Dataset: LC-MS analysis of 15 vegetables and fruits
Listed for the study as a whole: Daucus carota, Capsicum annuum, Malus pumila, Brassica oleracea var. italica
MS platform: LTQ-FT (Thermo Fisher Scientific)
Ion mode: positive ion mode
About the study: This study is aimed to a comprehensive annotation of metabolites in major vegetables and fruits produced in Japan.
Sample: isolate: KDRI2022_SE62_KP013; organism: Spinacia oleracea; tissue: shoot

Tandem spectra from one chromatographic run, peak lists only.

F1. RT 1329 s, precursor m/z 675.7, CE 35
211.2 301, 215.0 319, 430.9 978, 486.9 308
544.4 786, 617.0 653, 639.2 631, 646.4 245
656.3 376, 658.4 999

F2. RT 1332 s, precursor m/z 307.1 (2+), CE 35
129.9 865, 242.5 323, 269.6 292, 275.5 490
276.2 62, 289.2 63, 298.5 892, 299.2 94
355.1 999, 356.1 87, 409.2 140, 484.1 625
485.1 69, 538.3 176

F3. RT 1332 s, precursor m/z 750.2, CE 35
517.8 451, 652.2 835, 656.2 999, 657.2 776
731.8 391

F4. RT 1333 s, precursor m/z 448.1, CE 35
173.2 131, 182.1 400, 245.5 133, 285.1 138
317.2 999, 319.1 243, 386.2 182, 394.3 154
402.3 102, 411.7 183, 420.8 350, 430.2 902
432.3 191, 439.2 161

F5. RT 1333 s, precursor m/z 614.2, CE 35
326.9 28, 355.1 477, 356.1 440, 410.1 48
411.1 28, 433.1 45, 467.2 91, 484.1 164
485.3 999, 521.2 40, 521.9 29, 567.8 55
578.0 62, 596.1 296

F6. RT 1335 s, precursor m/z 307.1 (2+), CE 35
129.9 954, 242.6 296, 269.6 429, 275.6 531
289.2 67, 298.6 873, 299.2 99, 355.1 999
356.1 109, 381.0 75, 409.2 135, 484.1 594
485.2 89, 538.1 147

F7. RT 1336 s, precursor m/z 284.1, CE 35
151.9 999, 266.2 18, 267.9 17

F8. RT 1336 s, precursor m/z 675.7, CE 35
395.1 219, 419.2 259, 448.1 256, 471.0 203
473.5 146, 492.9 744, 541.0 999, 543.0 348
547.0 219, 570.1 238, 578.4 292, 646.6 219
657.8 527, 658.5 497

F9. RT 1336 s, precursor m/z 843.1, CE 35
555.3 192, 669.4 335, 712.4 727, 825.8 999

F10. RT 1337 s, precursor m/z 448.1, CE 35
174.9 274, 182.0 999, 244.9 580, 275.3 224
313.1 312, 317.1 450, 349.9 203, 358.0 243
374.0 231, 375.3 190, 411.8 460, 418.2 199
430.1 485, 431.1 264

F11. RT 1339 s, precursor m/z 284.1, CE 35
151.9 999, 169.1 11, 268.0 15

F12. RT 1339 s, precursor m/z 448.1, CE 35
182.0 999, 184.0 186, 246.2 146, 248.2 415
255.0 224, 261.9 148, 267.0 206, 312.4 154
317.2 482, 332.9 310, 362.1 240, 373.3 292
404.1 329, 430.2 770

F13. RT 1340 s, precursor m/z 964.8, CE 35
733.4 999, 770.9 722, 825.4 779, 864.3 307

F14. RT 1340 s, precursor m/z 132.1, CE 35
85.9 999

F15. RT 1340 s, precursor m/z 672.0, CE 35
270.1 427, 350.9 392, 380.0 747, 427.8 262
435.9 238, 439.2 264, 456.0 452, 492.3 333
509.1 689, 540.7 326, 542.3 999, 570.7 297
652.0 344, 653.3 489

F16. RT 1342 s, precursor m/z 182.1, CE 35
135.9 250, 164.9 999

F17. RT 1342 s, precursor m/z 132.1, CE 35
85.8 999

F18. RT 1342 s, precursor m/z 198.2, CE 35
68.9 572, 80.9 393, 82.9 932, 92.9 565
94.9 430, 97.0 783, 99.9 443, 106.9 848
110.9 414, 114.1 419, 121.0 479, 128.0 560
180.0 999, 181.0 351

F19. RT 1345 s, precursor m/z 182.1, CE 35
135.9 245, 164.9 999

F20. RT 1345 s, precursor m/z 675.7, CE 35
242.3 999, 400.5 609, 416.8 855, 489.1 586
494.9 442, 512.3 332, 538.3 387, 556.1 741
557.1 554, 566.1 369, 572.0 885, 577.2 240
613.2 480, 657.5 572

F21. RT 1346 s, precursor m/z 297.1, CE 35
279.1 26, 281.0 999, 287.8 11

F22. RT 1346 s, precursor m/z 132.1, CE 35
85.9 999

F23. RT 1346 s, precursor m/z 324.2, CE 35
132.0 14, 145.0 346, 162.9 55, 185.1 11
212.1 13, 213.1 27, 227.0 15, 229.2 25
268.2 342, 269.1 999, 280.0 13, 283.3 11
292.2 16, 306.9 25

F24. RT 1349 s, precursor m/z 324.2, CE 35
144.9 14, 212.0 37, 268.1 999

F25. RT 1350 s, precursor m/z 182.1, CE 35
135.9 255, 164.9 999

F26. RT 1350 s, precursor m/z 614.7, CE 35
355.0 200, 356.2 536, 357.2 514, 408.9 42
411.2 71, 412.3 41, 467.1 96, 468.2 39
484.1 538, 485.1 999, 486.2 250, 539.6 52
596.3 293, 597.3 71

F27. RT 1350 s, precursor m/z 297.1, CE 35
279.1 27, 281.0 999

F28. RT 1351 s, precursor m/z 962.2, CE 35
774.8 999, 874.1 540

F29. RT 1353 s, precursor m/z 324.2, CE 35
145.0 13, 212.0 31, 268.1 999

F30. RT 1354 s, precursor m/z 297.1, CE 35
261.3 11, 279.1 54, 281.0 999

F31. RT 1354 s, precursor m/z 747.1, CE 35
324.7 241, 390.4 183, 408.3 493, 519.6 690
529.9 380, 573.2 999, 598.9 272, 614.9 254
693.6 437, 723.4 409, 728.8 856

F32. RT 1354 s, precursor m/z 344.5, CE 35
132.0 219, 195.0 354, 197.0 141, 229.1 999
231.1 164, 269.1 215, 291.7 108, 300.8 162
306.9 167, 320.6 719, 326.0 583, 327.1 122
330.2 236, 334.7 105

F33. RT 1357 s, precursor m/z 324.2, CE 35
145.0 15, 212.0 38, 268.1 999

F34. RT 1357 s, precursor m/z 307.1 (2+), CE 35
129.9 870, 242.7 284, 269.6 329, 275.6 564
289.1 67, 298.5 705, 299.2 107, 355.1 999
356.2 88, 381.0 63, 409.1 100, 484.1 590
485.1 96, 538.1 131

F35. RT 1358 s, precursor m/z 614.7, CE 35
355.0 336, 356.0 408, 357.2 101, 361.0 43
411.1 56, 438.2 41, 466.9 66, 484.1 214
485.1 999, 486.3 273, 552.5 65, 571.1 34
596.1 311, 597.1 115

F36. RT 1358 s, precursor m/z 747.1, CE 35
286.1 150, 464.0 265, 516.1 303, 519.5 381
586.9 999, 615.0 189, 616.8 196, 626.8 138
711.0 104, 729.4 211, 730.1 220

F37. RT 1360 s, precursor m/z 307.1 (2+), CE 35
129.9 999, 242.5 307, 243.2 80, 269.7 358
275.6 478, 289.0 124, 298.5 964, 355.0 912
356.1 122, 381.0 62, 409.1 91, 484.1 586
485.1 108, 538.3 153

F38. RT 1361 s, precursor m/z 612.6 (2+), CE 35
355.1 713, 383.3 12, 409.0 19, 431.6 11
466.1 64, 484.2 999, 538.2 42, 560.1 11
595.3 201

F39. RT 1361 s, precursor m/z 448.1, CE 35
182.0 487, 255.2 214, 286.0 241, 309.2 544
312.8 427, 317.1 341, 371.2 166, 382.7 162
404.1 189, 407.3 275, 429.5 483, 430.3 999
436.1 214, 439.9 171

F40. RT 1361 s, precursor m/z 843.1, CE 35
426.5 540, 446.3 304, 597.4 860, 698.9 388
712.3 999, 825.3 202

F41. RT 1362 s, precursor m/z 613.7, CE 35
355.1 669, 356.0 134, 409.2 76, 410.2 17
437.3 17, 465.9 27, 467.2 27, 484.1 999
485.2 123, 522.8 22, 538.1 55, 550.9 20
595.2 222, 596.2 46

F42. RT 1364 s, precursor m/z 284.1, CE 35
151.9 999, 169.0 13, 265.3 11, 266.2 13

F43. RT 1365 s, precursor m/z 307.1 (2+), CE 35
130.0 883, 242.6 318, 269.6 285, 275.6 429
289.1 110, 298.4 938, 299.2 129, 355.1 999
356.0 82, 381.0 50, 409.2 129, 484.1 573
485.2 65, 538.2 147

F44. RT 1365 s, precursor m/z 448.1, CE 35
165.0 194, 182.1 481, 217.0 152, 252.2 150
284.2 106, 317.1 417, 319.5 185, 333.4 223
360.1 94, 375.4 112, 402.4 228, 404.3 121
430.1 999, 438.8 115

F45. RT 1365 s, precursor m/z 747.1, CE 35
345.2 354, 422.0 355, 445.2 845, 463.1 406
464.3 202, 484.4 323, 560.1 659, 584.0 625
606.4 270, 614.9 237, 624.2 442, 702.6 999
711.2 736, 729.3 946

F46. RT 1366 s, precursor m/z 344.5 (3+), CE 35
132.0 70, 181.1 34, 195.1 41, 229.1 275
301.0 39, 306.7 92, 320.7 249, 326.1 46
330.1 38, 388.3 403, 393.2 42, 402.3 999
403.3 74, 450.9 305

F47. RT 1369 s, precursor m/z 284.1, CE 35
151.9 999, 169.0 11, 265.2 11, 266.1 15
268.0 10

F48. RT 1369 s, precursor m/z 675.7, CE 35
299.9 374, 321.2 335, 485.2 193, 543.8 317
545.6 249, 546.2 248, 553.2 471, 578.0 124
598.8 332, 612.0 182, 630.9 262, 657.8 999

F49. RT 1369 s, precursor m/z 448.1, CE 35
170.7 150, 182.0 936, 213.9 166, 219.9 153
285.9 338, 309.1 258, 315.1 289, 316.1 259
317.0 297, 333.3 165, 350.2 226, 403.3 484
412.2 173, 430.2 999

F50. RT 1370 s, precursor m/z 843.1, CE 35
437.1 998, 483.2 357, 606.1 337, 639.3 999
662.4 578, 689.2 206, 702.9 463, 704.6 337
727.5 637

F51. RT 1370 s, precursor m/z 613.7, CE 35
211.0 11, 355.1 970, 356.1 41, 409.1 33
466.1 46, 484.2 999, 485.3 82, 538.1 24
542.2 15, 551.2 22, 568.8 24, 595.2 300
596.1 47

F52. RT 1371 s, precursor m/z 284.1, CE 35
151.9 999, 266.0 12, 268.0 24

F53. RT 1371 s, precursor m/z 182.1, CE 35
136.0 253, 164.9 999

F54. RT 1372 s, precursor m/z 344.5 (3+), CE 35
132.0 77, 181.1 38, 195.1 52, 229.0 286
301.0 63, 306.7 81, 320.7 254, 326.1 44
388.4 329, 393.2 56, 402.3 999, 403.4 36
442.1 44, 450.8 242

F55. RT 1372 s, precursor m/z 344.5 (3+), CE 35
132.0 83, 181.1 42, 194.9 42, 229.1 333
301.2 76, 306.7 33, 320.9 227, 326.0 43
388.3 416, 393.4 68, 402.1 999, 402.8 423
441.9 28, 450.9 362

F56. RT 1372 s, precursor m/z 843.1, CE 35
367.2 301, 498.2 574, 533.0 207, 744.9 907
764.5 535, 823.2 720, 834.6 999

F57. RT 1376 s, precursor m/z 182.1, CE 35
135.9 242, 164.9 999

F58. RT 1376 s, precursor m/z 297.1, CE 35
278.0 11, 279.1 78, 281.0 999

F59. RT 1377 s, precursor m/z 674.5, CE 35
320.2 172, 360.1 298, 444.1 245, 470.2 331
479.4 410, 537.3 262, 543.0 201, 569.7 216
572.5 303, 576.1 188, 584.0 230, 586.1 811
611.8 289, 656.3 999

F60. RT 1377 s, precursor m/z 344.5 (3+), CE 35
132.0 83, 195.2 29, 229.1 278, 230.1 45
300.9 37, 306.7 43, 320.8 202, 326.1 26
388.4 325, 393.5 79, 402.4 999, 403.3 49
450.9 252, 640.3 27

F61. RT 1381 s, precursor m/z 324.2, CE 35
145.0 15, 212.0 31, 268.1 999

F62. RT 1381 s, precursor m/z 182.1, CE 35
135.9 255, 164.9 999

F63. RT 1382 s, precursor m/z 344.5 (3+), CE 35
131.9 65, 195.0 40, 229.1 288, 291.5 44
301.0 39, 306.8 57, 320.8 188, 327.1 32
338.6 33, 388.4 332, 393.3 55, 402.4 999
403.3 34, 450.9 323

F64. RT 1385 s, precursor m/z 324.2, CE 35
144.9 17, 212.1 36, 268.1 999

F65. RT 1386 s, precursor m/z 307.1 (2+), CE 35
129.9 988, 242.7 358, 269.6 419, 275.6 472
289.1 79, 298.5 950, 299.1 64, 355.1 999
356.2 82, 381.1 69, 409.2 119, 484.1 582
485.1 73, 538.1 141

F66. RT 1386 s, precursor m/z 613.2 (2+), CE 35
355.0 806, 409.2 19, 466.1 63, 484.1 999
538.2 24, 595.3 265

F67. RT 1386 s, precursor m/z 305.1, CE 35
132.0 70, 165.0 68, 200.9 54, 205.0 115
216.1 78, 242.8 66, 249.3 95, 259.1 125
260.0 65, 264.0 411, 285.1 77, 287.0 999
287.9 90, 295.7 88

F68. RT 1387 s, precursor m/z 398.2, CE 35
131.9 999, 149.9 70, 223.1 180, 251.0 302
261.2 45, 266.9 42, 285.4 37, 325.3 27
333.8 72, 334.4 30, 362.1 61, 377.9 27
380.1 136, 389.3 52

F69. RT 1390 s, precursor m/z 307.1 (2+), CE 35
129.9 971, 242.6 337, 260.9 64, 269.6 376
275.6 599, 298.5 913, 299.1 108, 355.1 999
356.2 72, 381.1 64, 409.2 114, 484.1 629
485.2 84, 538.1 148

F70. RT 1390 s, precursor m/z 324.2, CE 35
145.0 23, 212.1 30, 268.1 999

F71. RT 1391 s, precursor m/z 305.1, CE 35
132.0 120, 142.9 75, 165.1 56, 169.1 52
201.1 100, 204.3 54, 243.1 93, 245.0 52
259.1 60, 263.9 456, 274.1 63, 277.0 74
285.9 156, 287.1 999

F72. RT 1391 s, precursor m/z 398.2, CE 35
131.9 999, 138.0 14, 149.9 24, 223.2 50
236.0 14, 251.1 142, 261.1 35, 333.7 27
339.8 15, 355.1 28, 367.4 20, 380.1 38
381.1 25, 388.9 33

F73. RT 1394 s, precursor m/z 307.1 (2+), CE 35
129.9 923, 242.6 292, 269.6 294, 275.6 548
289.0 46, 298.5 902, 299.2 139, 355.1 999
356.1 80, 381.0 45, 409.1 156, 484.1 639
485.2 87, 538.2 151

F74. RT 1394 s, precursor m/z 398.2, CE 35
132.0 999, 147.2 12, 150.1 31, 223.2 35
236.1 11, 251.1 91, 293.6 10, 335.3 13
354.9 15, 362.0 23, 380.0 56, 384.2 13

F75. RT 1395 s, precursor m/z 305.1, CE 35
132.0 109, 143.0 117, 165.0 103, 200.9 195
242.8 102, 244.9 61, 259.3 201, 263.9 268
281.6 66, 286.3 235, 287.1 999, 288.1 88
296.2 100, 298.6 106

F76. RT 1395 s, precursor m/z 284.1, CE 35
104.8 13, 151.9 999, 180.0 26, 265.2 10
266.1 11, 266.9 14, 268.1 11

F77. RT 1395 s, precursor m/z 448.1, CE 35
135.8 72, 165.0 275, 182.0 999, 273.1 103
309.1 95, 317.2 312, 333.1 156, 343.1 247
366.9 49, 388.7 69, 410.9 61, 430.1 128
438.8 77, 439.4 225

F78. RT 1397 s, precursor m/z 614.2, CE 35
323.2 19, 355.2 522, 356.1 575, 408.9 21
410.2 37, 466.1 11, 467.0 54, 484.2 407
485.2 999, 495.8 13, 539.1 44, 548.2 20
596.2 371, 597.1 10

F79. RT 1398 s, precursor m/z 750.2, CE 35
401.0 139, 414.4 346, 423.3 613, 449.3 222
558.4 999, 595.2 203, 621.4 455, 630.0 864
652.2 218, 656.3 441, 714.9 716, 731.1 249

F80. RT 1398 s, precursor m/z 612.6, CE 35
355.1 822, 409.1 37, 466.1 66, 484.1 999
538.2 32, 550.2 39, 594.0 48, 595.3 293

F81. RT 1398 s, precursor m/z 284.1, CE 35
104.8 16, 151.9 999, 169.0 16, 180.0 20
265.3 12, 266.2 13, 267.0 15, 268.0 12

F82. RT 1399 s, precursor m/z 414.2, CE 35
132.0 999, 166.1 35, 226.0 43, 244.4 67
246.9 37, 282.9 100, 324.1 45, 343.3 50
350.3 33, 368.3 35, 370.8 53, 378.3 37
396.2 85, 405.3 154

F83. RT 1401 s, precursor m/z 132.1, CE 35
85.9 999

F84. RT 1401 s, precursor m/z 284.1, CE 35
151.9 999, 169.1 16, 180.0 15, 265.4 13
266.3 15, 267.2 11, 268.1 12

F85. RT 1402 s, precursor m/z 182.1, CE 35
135.9 260, 164.9 999

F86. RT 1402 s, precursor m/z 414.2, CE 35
120.7 21, 132.0 999, 200.2 33, 282.7 72
296.4 27, 299.3 20, 314.1 20, 323.9 38
354.0 28, 367.3 32, 381.6 33, 395.3 21
396.1 61, 408.0 34

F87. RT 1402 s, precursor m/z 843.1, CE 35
365.0 466, 443.1 999, 612.0 731, 825.2 424

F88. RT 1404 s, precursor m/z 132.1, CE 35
85.9 999

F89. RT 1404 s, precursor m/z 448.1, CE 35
164.9 121, 182.0 411, 271.7 39, 309.1 95
317.1 999, 319.1 52, 329.0 48, 359.4 35
387.2 38, 399.5 45, 403.3 42, 404.1 78
428.2 83, 430.1 296

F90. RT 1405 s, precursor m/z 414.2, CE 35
131.9 999, 181.9 23, 267.3 45, 282.9 118
299.2 22, 301.2 24, 341.7 39, 349.6 31
375.9 25, 390.5 44, 396.0 62, 402.3 39
405.0 35, 408.6 30

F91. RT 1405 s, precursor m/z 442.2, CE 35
132.0 999, 148.9 152, 268.0 95, 304.3 78
309.9 130, 311.4 150, 313.1 97, 324.2 296
342.2 142, 361.9 100, 380.3 126, 424.2 127
425.2 192, 433.5 104
